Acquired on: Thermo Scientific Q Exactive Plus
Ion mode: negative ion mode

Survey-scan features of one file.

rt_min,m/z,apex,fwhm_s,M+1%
12.61,97.439,1.1e5,5,-
12.63,420.250,5.7e5,3,-
12.63,343.195,2.9e5,3,20
12.63,405.265,2.6e5,4,28
12.63,611.400,1.3e5,5,38
12.63,495.297,1.3e5,3,-
12.63,525.244,1.1e5,4,-
12.63,527.305,1.1e5,4,-
12.63,374.245,1.0e5,3,-
12.64,481.108,9.1e5,3,18
12.64,491.338,1.8e5,4,37
12.64,544.103,1.6e5,2,-
12.64,440.301,1.5e5,2,-
12.64,445.296,1.3e5,4,-
12.64,569.284,9.8e4,5,-
12.65,467.247,7.1e5,4,25
12.66,497.294,1.1e6,5,27
12.66,425.149,1.0e6,3,24
12.66,464.160,7.7e5,3,30
12.66,431.184,5.3e5,3,23
12.66,442.139,3.0e5,3,27
12.66,361.133,2.9e5,3,-
12.66,470.195,1.8e5,3,-
12.66,425.291,1.8e5,12,25
12.66,379.144,1.4e5,2,-
12.66,504.009,1.1e5,3,-
12.66,509.348,1.1e5,5,-
12.66,617.295,1.0e5,5,-
12.66,509.294,9.9e4,7,-
12.68,424.247,5.3e5,3,21
12.68,132.868,4.0e5,45,-
12.68,481.263,3.8e5,4,31
12.68,195.139,3.4e5,3,-
12.68,134.865,2.5e5,32,-
12.68,475.198,1.0e5,3,-
12.69,337.239,8.7e5,3,22
12.69,495.279,2.2e5,7,-
12.69,522.326,1.8e5,4,47
12.69,476.301,1.3e5,3,-
12.69,464.129,1.1e5,2,-
